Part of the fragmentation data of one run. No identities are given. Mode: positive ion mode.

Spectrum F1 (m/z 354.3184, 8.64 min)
m/z:95.084, y:2219; m/z:97.046, y:1959; m/z:99.062, y:2306; m/z:112.065, y:2190; m/z:117.077, y:2018; m/z:232.225, y:1874;
m/z:331.303, y:8988; m/z:331.342, y:3025; m/z:332.303, y:2766; m/z:354.318, y:9999

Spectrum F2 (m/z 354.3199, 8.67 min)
m/z:111.124, y:6611; m/z:115.962, y:5244; m/z:170.152, y:3144; m/z:188.028, y:5161; m/z:253.102, y:4919; m/z:269.009, y:3791;
m/z:280.000, y:4355; m/z:332.303, y:3225; m/z:352.359, y:5244; m/z:354.316, y:9999

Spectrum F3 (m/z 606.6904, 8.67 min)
m/z:178.085, y:1936; m/z:190.904, y:1896; m/z:343.028, y:2218; m/z:349.803, y:2218; m/z:421.326, y:2863; m/z:509.028, y:1936;
m/z:510.361, y:2541; m/z:520.743, y:2580; m/z:590.996, y:2178; m/z:606.692, y:9999

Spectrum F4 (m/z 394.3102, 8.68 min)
m/z:122.096, y:1566; m/z:147.077, y:1566; m/z:162.127, y:2556; m/z:181.055, y:1648; m/z:184.884, y:1621; m/z:192.870, y:1867;
m/z:195.938, y:1786; m/z:252.173, y:1566; m/z:369.195, y:1731; m/z:394.310, y:9999

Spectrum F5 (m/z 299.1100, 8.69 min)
m/z:139.105, y:2683; m/z:174.873, y:3105; m/z:186.977, y:3315; m/z:191.170, y:2420; m/z:195.129, y:3210; m/z:203.150, y:2790;
m/z:234.901, y:2683; m/z:235.899, y:2632; m/z:297.202, y:4472; m/z:299.109, y:9999

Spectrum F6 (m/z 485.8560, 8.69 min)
m/z:152.118, y:9452; m/z:155.095, y:9315; m/z:174.007, y:8354; m/z:233.186, y:9315; m/z:246.806, y:9999; m/z:281.813, y:8490;
m/z:348.714, y:8769; m/z:444.336, y:8217; m/z:477.344, y:9315; m/z:484.273, y:9862

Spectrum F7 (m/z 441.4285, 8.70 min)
m/z:81.874, y:3715; m/z:107.081, y:4055; m/z:107.969, y:5610; m/z:163.148, y:9999; m/z:199.172, y:8983; m/z:225.094, y:5810;
m/z:299.881, y:4460; m/z:343.105, y:4189; m/z:378.199, y:5541; m/z:397.261, y:3647

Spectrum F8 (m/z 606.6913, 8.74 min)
m/z:160.932, y:1512; m/z:168.956, y:1564; m/z:202.020, y:1435; m/z:245.222, y:1589; m/z:287.814, y:1615; m/z:299.110, y:1538;
m/z:332.861, y:1461; m/z:391.076, y:1512; m/z:513.455, y:1461; m/z:606.688, y:9999

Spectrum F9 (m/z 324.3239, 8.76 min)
m/z:158.968, y:895; m/z:184.911, y:808; m/z:238.876, y:895; m/z:261.894, y:1457; m/z:264.790, y:880; m/z:283.882, y:793;
m/z:284.294, y:4401; m/z:285.049, y:793; m/z:285.296, y:1919; m/z:324.327, y:9999

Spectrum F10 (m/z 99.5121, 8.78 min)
m/z:88.001, y:4777; m/z:99.511, y:9999

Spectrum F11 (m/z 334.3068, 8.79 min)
m/z:151.100, y:1700; m/z:163.907, y:1437; m/z:168.040, y:1114; m/z:251.122, y:1290; m/z:256.867, y:1847; m/z:260.874, y:1290;
m/z:295.159, y:1027; m/z:310.852, y:1495; m/z:311.886, y:1173; m/z:334.308, y:9999

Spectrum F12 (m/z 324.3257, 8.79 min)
m/z:97.099, y:3962; m/z:159.116, y:3523; m/z:220.870, y:4592; m/z:233.903, y:2705; m/z:238.878, y:3020; m/z:256.889, y:3020;
m/z:261.900, y:2956; m/z:284.298, y:9999; m/z:284.908, y:5092; m/z:285.303, y:4653

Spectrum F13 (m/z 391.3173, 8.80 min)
m/z:82.027, y:680; m/z:116.052, y:618; m/z:149.027, y:779; m/z:167.031, y:754; m/z:202.852, y:704; m/z:281.129, y:890;
m/z:321.901, y:668; m/z:323.920, y:729; m/z:327.918, y:729; m/z:391.317, y:9999

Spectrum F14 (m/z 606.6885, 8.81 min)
m/z:93.074, y:1246; m/z:97.102, y:942; m/z:289.240, y:991; m/z:354.408, y:1614; m/z:437.238, y:1038; m/z:465.261, y:1262;
m/z:465.330, y:991; m/z:470.801, y:975; m/z:604.421, y:911; m/z:606.691, y:9999

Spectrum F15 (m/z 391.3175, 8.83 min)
m/z:80.948, y:1642; m/z:149.019, y:2358; m/z:163.126, y:1462; m/z:180.112, y:1493; m/z:247.888, y:1642; m/z:283.105, y:2090;
m/z:343.116, y:1701; m/z:365.917, y:1493; m/z:389.250, y:1881; m/z:391.320, y:9999

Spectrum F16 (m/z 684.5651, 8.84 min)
m/z:175.126, y:7353; m/z:255.244, y:9651; m/z:299.251, y:6319; m/z:311.299, y:7123; m/z:353.134, y:6434; m/z:393.257, y:6782;
m/z:399.248, y:7583; m/z:482.397, y:8390; m/z:498.209, y:6434; m/z:682.975, y:9999

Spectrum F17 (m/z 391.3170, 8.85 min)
m/z:80.948, y:1034; m/z:113.132, y:1226; m/z:184.889, y:1274; m/z:207.099, y:1418; m/z:242.846, y:1515; m/z:255.225, y:1394;
m/z:371.812, y:1202; m/z:376.310, y:986; m/z:389.248, y:1297; m/z:391.318, y:9999

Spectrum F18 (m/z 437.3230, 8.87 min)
m/z:98.984, y:280; m/z:173.150, y:303; m/z:184.884, y:252; m/z:187.028, y:252; m/z:227.202, y:271; m/z:273.114, y:206;
m/z:364.883, y:206; m/z:427.880, y:252; m/z:435.347, y:679; m/z:437.323, y:9999

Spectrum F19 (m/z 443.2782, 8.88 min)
m/z:101.060, y:3742; m/z:113.147, y:3689; m/z:148.988, y:9838; m/z:166.992, y:5829; m/z:190.023, y:3635; m/z:235.914, y:3261;
m/z:285.244, y:3315; m/z:304.824, y:3154; m/z:306.891, y:3315; m/z:443.277, y:9999

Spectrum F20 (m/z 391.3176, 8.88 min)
m/z:133.085, y:2391; m/z:149.047, y:2391; m/z:158.961, y:2391; m/z:185.883, y:3044; m/z:228.210, y:2934; m/z:313.211, y:1631;
m/z:330.045, y:2881; m/z:384.289, y:1631; m/z:389.254, y:2010; m/z:391.316, y:9999

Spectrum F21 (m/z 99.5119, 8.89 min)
m/z:87.767, y:909; m/z:89.002, y:4121; m/z:90.390, y:1152; m/z:90.486, y:1698; m/z:97.008, y:6547; m/z:99.514, y:9999

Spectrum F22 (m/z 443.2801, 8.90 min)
m/z:148.988, y:9999; m/z:149.988, y:2710; m/z:150.980, y:3061; m/z:167.002, y:1708; m/z:181.157, y:1599; m/z:184.892, y:1897;
m/z:380.444, y:1897; m/z:385.209, y:1708; m/z:411.351, y:2763; m/z:443.283, y:7641

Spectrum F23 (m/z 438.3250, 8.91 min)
m/z:89.064, y:6202; m/z:95.093, y:8477; m/z:182.975, y:8477; m/z:184.890, y:7594; m/z:194.015, y:6963; m/z:295.294, y:5951;
m/z:391.375, y:6202; m/z:396.228, y:7469; m/z:436.351, y:6327; m/z:438.325, y:9999

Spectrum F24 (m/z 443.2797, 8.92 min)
m/z:90.977, y:1144; m/z:126.034, y:1377; m/z:148.987, y:9999; m/z:149.017, y:1483; m/z:185.017, y:1991; m/z:285.245, y:1631;
m/z:371.230, y:1313; m/z:390.216, y:1653; m/z:441.315, y:2500; m/z:443.283, y:4279

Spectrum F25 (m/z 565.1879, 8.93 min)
m/z:198.838, y:4528; m/z:244.911, y:5297; m/z:297.182, y:4956; m/z:301.136, y:4699; m/z:481.222, y:6581; m/z:516.248, y:4699;
m/z:516.321, y:4785; m/z:561.897, y:5214; m/z:563.439, y:8202; m/z:565.191, y:9999

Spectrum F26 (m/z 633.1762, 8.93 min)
m/z:107.073, y:3015; m/z:158.966, y:3444; m/z:285.812, y:3349; m/z:357.193, y:2822; m/z:450.898, y:3061; m/z:457.865, y:3015;
m/z:465.263, y:9999; m/z:466.262, y:6171; m/z:602.847, y:2871; m/z:631.445, y:3300

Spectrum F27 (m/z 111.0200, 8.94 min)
m/z:87.990, y:3352; m/z:88.005, y:6542; m/z:89.000, y:3513; m/z:91.011, y:3459; m/z:97.007, y:7675; m/z:98.009, y:9892;
m/z:106.015, y:3513; m/z:107.009, y:3352; m/z:109.020, y:9999; m/z:111.022, y:7729

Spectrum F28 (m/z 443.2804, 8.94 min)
m/z:116.973, y:1432; m/z:131.067, y:1525; m/z:148.988, y:9999; m/z:150.983, y:1870; m/z:162.916, y:1593; m/z:221.133, y:1593;
m/z:227.058, y:1201; m/z:440.978, y:1201; m/z:441.319, y:2379; m/z:443.281, y:4733

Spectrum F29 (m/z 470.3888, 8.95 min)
m/z:211.210, y:3999; m/z:232.064, y:4887; m/z:239.242, y:3926; m/z:240.229, y:5112; m/z:258.322, y:4963; m/z:319.034, y:4148;
m/z:343.776, y:3778; m/z:424.724, y:3778; m/z:468.470, y:4445; m/z:470.388, y:9999

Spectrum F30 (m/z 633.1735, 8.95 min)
m/z:82.948, y:969; m/z:189.946, y:954; m/z:414.766, y:834; m/z:465.262, y:9999; m/z:465.315, y:775; m/z:466.265, y:2741;
m/z:467.276, y:745; m/z:482.259, y:820; m/z:624.123, y:1117; m/z:631.446, y:984

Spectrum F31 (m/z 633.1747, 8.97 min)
m/z:89.064, y:1920; m/z:211.040, y:2529; m/z:229.895, y:1860; m/z:264.199, y:2286; m/z:389.227, y:1830; m/z:465.261, y:9999;
m/z:466.269, y:2651; m/z:467.268, y:3506; m/z:589.291, y:1799; m/z:631.440, y:4055

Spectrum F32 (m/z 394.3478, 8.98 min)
m/z:90.978, y:2139; m/z:125.030, y:1473; m/z:134.087, y:1555; m/z:286.225, y:1500; m/z:323.246, y:1555; m/z:333.173, y:1555;
m/z:341.013, y:1833; m/z:353.150, y:1612; m/z:392.328, y:2195; m/z:394.345, y:9999

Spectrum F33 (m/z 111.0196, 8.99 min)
m/z:88.003, y:8651; m/z:97.010, y:9999; m/z:98.005, y:4760; m/z:99.994, y:3174; m/z:100.012, y:5634; m/z:100.862, y:3650;
m/z:101.008, y:4523; m/z:106.017, y:5078; m/z:109.019, y:5478; m/z:111.017, y:6430

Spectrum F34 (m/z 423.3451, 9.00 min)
m/z:177.112, y:422; m/z:184.846, y:663; m/z:245.113, y:387; m/z:317.915, y:404; m/z:356.835, y:525; m/z:375.828, y:404;
m/z:405.361, y:430; m/z:421.240, y:576; m/z:421.336, y:800; m/z:423.344, y:9999

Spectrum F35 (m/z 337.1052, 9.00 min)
m/z:83.089, y:2307; m/z:126.969, y:1821; m/z:142.122, y:1943; m/z:250.185, y:2106; m/z:290.906, y:2106; m/z:296.154, y:2106;
m/z:316.128, y:2307; m/z:321.324, y:1903; m/z:324.890, y:2469; m/z:337.105, y:9999

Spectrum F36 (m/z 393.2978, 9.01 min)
m/z:149.023, y:278; m/z:171.140, y:482; m/z:227.201, y:476; m/z:313.201, y:283; m/z:323.255, y:351; m/z:354.391, y:363;
m/z:386.905, y:368; m/z:387.722, y:323; m/z:391.206, y:289; m/z:393.296, y:9999

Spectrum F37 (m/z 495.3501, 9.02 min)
m/z:113.096, y:5141; m/z:159.076, y:4428; m/z:172.988, y:4570; m/z:182.997, y:4641; m/z:237.097, y:4355; m/z:263.238, y:7497;
m/z:346.222, y:5000; m/z:355.174, y:8068; m/z:356.180, y:9999; m/z:357.179, y:5354

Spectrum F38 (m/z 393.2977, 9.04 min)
m/z:158.964, y:1904; m/z:223.947, y:1904; m/z:225.059, y:1941; m/z:322.205, y:2051; m/z:322.241, y:1941; m/z:354.368, y:9999;
m/z:391.191, y:1977; m/z:391.250, y:1904; m/z:391.329, y:2929; m/z:393.296, y:7909

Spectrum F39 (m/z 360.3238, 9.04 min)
m/z:86.871, y:1218; m/z:99.040, y:1218; m/z:180.919, y:1891; m/z:199.023, y:1673; m/z:226.947, y:1261; m/z:290.977, y:956;
m/z:307.266, y:1065; m/z:325.812, y:1348; m/z:358.377, y:935; m/z:360.323, y:9999

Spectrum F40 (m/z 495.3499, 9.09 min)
m/z:125.094, y:7750; m/z:134.103, y:9999; m/z:137.140, y:8501; m/z:147.116, y:7750; m/z:166.159, y:6875; m/z:282.113, y:7502;
m/z:284.814, y:9124; m/z:356.194, y:8999; m/z:380.293, y:8248; m/z:382.751, y:7502

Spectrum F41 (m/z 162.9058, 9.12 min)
m/z:74.934, y:7116; m/z:114.956, y:9149; m/z:116.951, y:7288; m/z:116.966, y:9149; m/z:143.984, y:8982; m/z:144.990, y:8471;
m/z:157.988, y:7794; m/z:162.908, y:9999

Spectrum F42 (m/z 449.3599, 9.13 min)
m/z:90.975, y:1731; m/z:284.815, y:2049; m/z:366.157, y:2580; m/z:381.162, y:2014; m/z:401.154, y:1695; m/z:407.333, y:1731;
m/z:447.247, y:2614; m/z:447.285, y:3745; m/z:447.329, y:1837; m/z:449.362, y:9999

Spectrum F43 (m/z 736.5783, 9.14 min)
m/z:168.033, y:3349; m/z:175.131, y:3813; m/z:309.270, y:5825; m/z:352.803, y:3454; m/z:398.816, y:3659; m/z:439.795, y:3349;
m/z:598.379, y:3401; m/z:654.328, y:4174; m/z:725.568, y:3813; m/z:736.578, y:9999

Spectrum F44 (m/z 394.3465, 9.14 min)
m/z:115.990, y:3166; m/z:151.095, y:3166; m/z:156.982, y:3110; m/z:226.974, y:3056; m/z:323.258, y:3332; m/z:342.984, y:3667;
m/z:351.005, y:2778; m/z:365.218, y:3110; m/z:392.269, y:3000; m/z:394.348, y:9999

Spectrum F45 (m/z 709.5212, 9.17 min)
m/z:383.140, y:7398; m/z:440.200, y:5797; m/z:495.264, y:6065; m/z:551.335, y:7200; m/z:607.388, y:6995; m/z:608.399, y:6200;
m/z:663.453, y:9999; m/z:706.149, y:7928; m/z:707.056, y:5331; m/z:709.531, y:6598

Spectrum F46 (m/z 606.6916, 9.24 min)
m/z:149.849, y:1174; m/z:157.087, y:1512; m/z:158.961, y:1874; m/z:168.027, y:1061; m/z:183.177, y:1603; m/z:233.192, y:1106;
m/z:371.187, y:1106; m/z:438.235, y:1874; m/z:604.416, y:3296; m/z:606.690, y:9999

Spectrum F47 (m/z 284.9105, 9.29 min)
m/z:148.955, y:3896; m/z:155.176, y:4025; m/z:184.171, y:3571; m/z:203.887, y:4025; m/z:233.890, y:3767; m/z:234.904, y:4545;
m/z:235.889, y:3376; m/z:261.893, y:9999; m/z:279.906, y:4870; m/z:283.129, y:3506

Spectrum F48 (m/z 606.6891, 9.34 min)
m/z:89.058, y:1932; m/z:211.248, y:1831; m/z:279.232, y:1932; m/z:298.342, y:3152; m/z:354.403, y:2135; m/z:437.234, y:2746;
m/z:465.361, y:3933; m/z:604.442, y:2169; m/z:604.482, y:2746; m/z:606.690, y:9999

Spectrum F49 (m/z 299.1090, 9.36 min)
m/z:158.060, y:8472; m/z:158.969, y:7287; m/z:184.884, y:9999; m/z:195.099, y:7453; m/z:216.887, y:8980; m/z:256.924, y:9492;
m/z:258.913, y:6946; m/z:264.238, y:6946; m/z:274.090, y:7116; m/z:297.288, y:7624

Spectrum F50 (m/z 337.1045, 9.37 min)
m/z:90.973, y:3471; m/z:182.978, y:4582; m/z:188.112, y:3332; m/z:190.912, y:4306; m/z:205.198, y:3264; m/z:268.853, y:3193;
m/z:273.189, y:3471; m/z:280.123, y:3332; m/z:316.163, y:3332; m/z:337.103, y:9999

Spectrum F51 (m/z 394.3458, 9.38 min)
m/z:158.969, y:1191; m/z:208.917, y:845; m/z:226.948, y:1343; m/z:248.164, y:1086; m/z:251.192, y:905; m/z:322.251, y:1749;
m/z:336.272, y:1161; m/z:351.258, y:935; m/z:352.343, y:860; m/z:394.344, y:9999

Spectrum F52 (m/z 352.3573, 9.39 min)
m/z:120.988, y:1223; m/z:216.923, y:1416; m/z:228.057, y:751; m/z:257.919, y:1545; m/z:268.260, y:1137; m/z:284.821, y:1244;
m/z:304.370, y:880; m/z:321.249, y:987; m/z:322.705, y:1008; m/z:352.358, y:9999

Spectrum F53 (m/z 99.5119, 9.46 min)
m/z:90.503, y:8505; m/z:97.005, y:8354; m/z:99.513, y:9999

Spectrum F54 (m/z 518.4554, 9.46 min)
m/z:202.900, y:3259; m/z:207.106, y:3989; m/z:347.846, y:2978; m/z:352.765, y:2978; m/z:353.131, y:3371; m/z:390.746, y:3259;
m/z:456.755, y:3259; m/z:474.410, y:3484; m/z:515.355, y:3034; m/z:518.455, y:9999

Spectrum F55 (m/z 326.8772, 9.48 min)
m/z:90.978, y:3608; m/z:158.965, y:9999; m/z:165.087, y:3459; m/z:184.890, y:3383; m/z:190.888, y:4284; m/z:216.893, y:4812;
m/z:229.895, y:4284; m/z:243.881, y:4887; m/z:278.857, y:4511; m/z:325.272, y:4660

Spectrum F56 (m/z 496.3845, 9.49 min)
m/z:133.082, y:2005; m/z:158.974, y:1609; m/z:188.907, y:1398; m/z:190.904, y:1583; m/z:295.088, y:1556; m/z:336.816, y:1451;
m/z:477.854, y:1398; m/z:494.034, y:1609; m/z:494.568, y:2822; m/z:496.385, y:9999

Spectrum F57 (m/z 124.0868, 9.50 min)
m/z:123.091, y:1692; m/z:123.964, y:547; m/z:124.024, y:1069; m/z:124.033, y:801; m/z:124.038, y:980; m/z:124.086, y:9999

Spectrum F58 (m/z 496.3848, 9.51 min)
m/z:90.977, y:2139; m/z:265.247, y:2139; m/z:283.173, y:2560; m/z:325.206, y:1894; m/z:375.779, y:2384; m/z:440.239, y:2035;
m/z:450.746, y:2384; m/z:478.563, y:2384; m/z:494.563, y:4946; m/z:496.385, y:9999

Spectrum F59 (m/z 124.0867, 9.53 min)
m/z:108.031, y:1202; m/z:124.086, y:9999

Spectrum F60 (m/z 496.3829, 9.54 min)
m/z:90.976, y:3480; m/z:133.087, y:4303; m/z:227.061, y:3227; m/z:244.843, y:3542; m/z:284.811, y:3734; m/z:285.815, y:3290;
m/z:329.941, y:3480; m/z:380.084, y:3607; m/z:471.781, y:3607; m/z:494.563, y:9999

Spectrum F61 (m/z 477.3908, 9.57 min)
m/z:80.945, y:3742; m/z:121.015, y:3215; m/z:138.904, y:3977; m/z:168.040, y:3100; m/z:190.901, y:3449; m/z:341.278, y:3215;
m/z:408.848, y:4619; m/z:433.810, y:4443; m/z:460.801, y:2807; m/z:477.390, y:9999

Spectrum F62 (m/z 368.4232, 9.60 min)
m/z:107.963, y:1424; m/z:110.093, y:1958; m/z:184.887, y:1543; m/z:314.176, y:1869; m/z:324.321, y:2878; m/z:325.328, y:1365;
m/z:333.144, y:2492; m/z:352.328, y:1365; m/z:366.370, y:1839; m/z:368.425, y:9999

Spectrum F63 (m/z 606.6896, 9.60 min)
m/z:90.975, y:1114; m/z:185.891, y:856; m/z:299.107, y:1099; m/z:300.863, y:824; m/z:372.825, y:1001; m/z:434.195, y:856;
m/z:437.248, y:1503; m/z:582.702, y:1034; m/z:603.408, y:1034; m/z:606.689, y:9999

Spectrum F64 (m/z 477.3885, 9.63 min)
m/z:75.913, y:6249; m/z:151.015, y:4665; m/z:181.950, y:5331; m/z:238.903, y:4917; m/z:242.850, y:5497; m/z:248.045, y:5668;
m/z:433.292, y:4333; m/z:435.376, y:4333; m/z:475.302, y:4250; m/z:477.393, y:9999

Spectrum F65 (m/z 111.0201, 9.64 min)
m/z:97.008, y:9842; m/z:100.010, y:9999; m/z:106.016, y:7030; m/z:106.847, y:8903; m/z:109.021, y:8121

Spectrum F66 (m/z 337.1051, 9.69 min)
m/z:150.985, y:2339; m/z:166.093, y:2189; m/z:184.933, y:1592; m/z:186.988, y:2885; m/z:190.904, y:1592; m/z:218.927, y:2885;
m/z:268.850, y:2737; m/z:314.180, y:2387; m/z:319.303, y:2488; m/z:337.104, y:9999

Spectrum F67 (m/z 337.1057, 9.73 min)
m/z:151.096, y:3288; m/z:168.043, y:3222; m/z:168.064, y:2013; m/z:184.887, y:3020; m/z:190.901, y:1878; m/z:226.945, y:2751;
m/z:295.191, y:3020; m/z:319.293, y:2080; m/z:334.165, y:3960; m/z:337.104, y:9999

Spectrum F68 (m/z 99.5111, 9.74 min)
m/z:99.068, y:6620; m/z:99.093, y:9999; m/z:99.517, y:6235

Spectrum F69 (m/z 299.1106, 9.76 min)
m/z:90.996, y:4680; m/z:172.999, y:3654; m/z:182.927, y:3781; m/z:184.891, y:8461; m/z:211.933, y:3718; m/z:223.891, y:3589;
m/z:234.235, y:3845; m/z:256.928, y:4101; m/z:259.896, y:3589; m/z:299.107, y:9999

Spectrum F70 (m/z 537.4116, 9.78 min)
m/z:190.904, y:1387; m/z:192.903, y:1160; m/z:239.987, y:1387; m/z:267.187, y:1160; m/z:268.254, y:1097; m/z:283.260, y:1324;
m/z:451.709, y:1221; m/z:492.467, y:1305; m/z:524.361, y:1284; m/z:537.412, y:9999

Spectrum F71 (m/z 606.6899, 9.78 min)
m/z:139.112, y:1964; m/z:167.037, y:1722; m/z:184.887, y:1933; m/z:268.970, y:1752; m/z:298.359, y:1933; m/z:352.799, y:1540;
m/z:354.410, y:5527; m/z:369.107, y:1813; m/z:603.663, y:1872; m/z:606.694, y:9999

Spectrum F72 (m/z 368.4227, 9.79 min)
m/z:80.950, y:2038; m/z:184.893, y:2768; m/z:209.112, y:1461; m/z:221.045, y:2423; m/z:232.892, y:1500; m/z:252.887, y:1846;
m/z:299.073, y:1423; m/z:300.809, y:1307; m/z:311.196, y:1269; m/z:368.427, y:9999

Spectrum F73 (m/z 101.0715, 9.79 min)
m/z:101.069, y:9999

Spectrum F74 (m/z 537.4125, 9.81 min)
m/z:90.977, y:2278; m/z:184.886, y:3452; m/z:223.951, y:1957; m/z:239.236, y:1815; m/z:265.260, y:2099; m/z:284.809, y:1886;
m/z:371.181, y:1886; m/z:458.167, y:2064; m/z:535.408, y:2419; m/z:537.415, y:9999

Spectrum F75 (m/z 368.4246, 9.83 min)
m/z:80.950, y:2744; m/z:90.979, y:3308; m/z:158.967, y:2030; m/z:184.887, y:1992; m/z:233.025, y:2932; m/z:254.832, y:1954;
m/z:284.063, y:2180; m/z:309.123, y:2068; m/z:324.318, y:1880; m/z:368.426, y:9999

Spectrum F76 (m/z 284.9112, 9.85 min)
m/z:80.947, y:7944; m/z:90.975, y:5458; m/z:183.169, y:3759; m/z:185.028, y:4467; m/z:216.921, y:6523; m/z:233.903, y:5532;
m/z:261.893, y:9999; m/z:269.894, y:3759; m/z:279.900, y:4043; m/z:281.908, y:3830

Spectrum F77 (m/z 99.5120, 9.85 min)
m/z:82.066, y:4321; m/z:99.511, y:9999

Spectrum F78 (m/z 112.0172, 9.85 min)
m/z:76.934, y:7065; m/z:88.998, y:7865; m/z:97.015, y:9999; m/z:100.012, y:2267; m/z:106.013, y:7201; m/z:107.122, y:3867;
m/z:109.020, y:9999; m/z:112.020, y:7734

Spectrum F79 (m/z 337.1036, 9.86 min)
m/z:80.946, y:2812; m/z:151.093, y:2312; m/z:152.099, y:3313; m/z:158.966, y:2438; m/z:239.113, y:3625; m/z:250.865, y:2749;
m/z:295.156, y:2125; m/z:296.124, y:4126; m/z:335.311, y:3000; m/z:337.105, y:9999

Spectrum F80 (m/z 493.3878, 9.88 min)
m/z:90.979, y:620; m/z:226.101, y:620; m/z:249.054, y:491; m/z:252.874, y:463; m/z:268.150, y:537; m/z:313.888, y:491;
m/z:345.064, y:500; m/z:398.828, y:546; m/z:451.363, y:537; m/z:493.389, y:9999

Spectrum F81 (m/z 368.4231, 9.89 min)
m/z:82.942, y:1717; m/z:180.916, y:2221; m/z:182.895, y:1279; m/z:184.887, y:3164; m/z:198.857, y:1313; m/z:218.930, y:1582;
m/z:252.878, y:1111; m/z:298.864, y:1380; m/z:324.317, y:2727; m/z:368.424, y:9999

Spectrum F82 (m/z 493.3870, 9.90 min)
m/z:90.979, y:360; m/z:158.962, y:562; m/z:198.224, y:335; m/z:240.924, y:414; m/z:252.876, y:478; m/z:258.904, y:370;
m/z:471.311, y:321; m/z:478.842, y:345; m/z:491.396, y:345; m/z:493.387, y:9999

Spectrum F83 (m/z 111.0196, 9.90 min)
m/z:74.888, y:1830; m/z:74.933, y:5122; m/z:97.011, y:9999; m/z:98.961, y:6708; m/z:102.032, y:2317; m/z:109.017, y:8778

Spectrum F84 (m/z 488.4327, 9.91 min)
m/z:168.035, y:3086; m/z:171.137, y:2593; m/z:216.133, y:2676; m/z:226.953, y:5800; m/z:227.199, y:9999; m/z:280.873, y:2346;
m/z:284.818, y:2346; m/z:320.951, y:2593; m/z:337.809, y:2634; m/z:485.344, y:2798

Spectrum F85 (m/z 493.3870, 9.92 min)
m/z:185.894, y:1947; m/z:354.905, y:1493; m/z:369.203, y:1600; m/z:378.814, y:1466; m/z:380.864, y:1546; m/z:431.941, y:1573;
m/z:465.782, y:1813; m/z:478.390, y:1546; m/z:490.803, y:1653; m/z:493.388, y:9999

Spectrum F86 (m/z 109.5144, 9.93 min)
m/z:98.016, y:9999; m/z:99.509, y:7221

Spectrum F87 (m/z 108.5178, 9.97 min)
m/z:86.019, y:1109; m/z:87.003, y:3215; m/z:89.007, y:2048; m/z:90.958, y:921; m/z:95.027, y:1372; m/z:96.009, y:3232;
m/z:97.012, y:1504; m/z:98.014, y:9999; m/z:105.015, y:1542; m/z:106.016, y:1428

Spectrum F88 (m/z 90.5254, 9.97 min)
m/z:78.999, y:1036; m/z:79.018, y:7187; m/z:79.104, y:794; m/z:87.006, y:1642; m/z:88.003, y:2423; m/z:88.023, y:9999;
m/z:88.968, y:673; m/z:89.000, y:2207

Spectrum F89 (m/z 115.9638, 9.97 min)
m/z:74.939, y:2641; m/z:91.927, y:1245; m/z:114.026, y:2754; m/z:115.964, y:9999

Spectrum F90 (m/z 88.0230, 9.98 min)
m/z:74.934, y:2514; m/z:77.999, y:4513; m/z:79.000, y:3713; m/z:79.019, y:4399; m/z:79.995, y:3885; m/z:82.995, y:3427;
m/z:86.004, y:9999

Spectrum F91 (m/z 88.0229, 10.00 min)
m/z:78.004, y:7452; m/z:86.004, y:9999; m/z:88.022, y:6947

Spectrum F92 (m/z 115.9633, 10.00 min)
m/z:75.026, y:4956; m/z:83.932, y:5673; m/z:92.950, y:4775; m/z:93.001, y:5673; m/z:98.955, y:3964; m/z:104.005, y:4685;
m/z:105.009, y:6035; m/z:110.956, y:4414; m/z:113.958, y:4775; m/z:115.962, y:9999

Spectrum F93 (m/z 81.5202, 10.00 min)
m/z:79.017, y:9999; m/z:79.030, y:3662; m/z:79.518, y:7104

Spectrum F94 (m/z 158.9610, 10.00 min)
m/z:88.931, y:1767; m/z:97.968, y:8266; m/z:111.967, y:1565; m/z:113.964, y:8637; m/z:118.943, y:1915; m/z:128.951, y:1970;
m/z:135.942, y:2209; m/z:141.958, y:9999; m/z:146.960, y:2707; m/z:148.976, y:1842

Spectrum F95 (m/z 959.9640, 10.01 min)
m/z:220.964, y:2873; m/z:243.926, y:3830; m/z:248.907, y:3830; m/z:254.911, y:2925; m/z:323.934, y:2873; m/z:381.896, y:2978;
m/z:590.483, y:2873; m/z:706.676, y:2873; m/z:812.608, y:2873; m/z:959.962, y:9999

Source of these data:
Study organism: Homo sapiens
Mass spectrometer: maXis
Material: personal beauty product
Method: UPLC-Q-TOF maXis positive mode
Data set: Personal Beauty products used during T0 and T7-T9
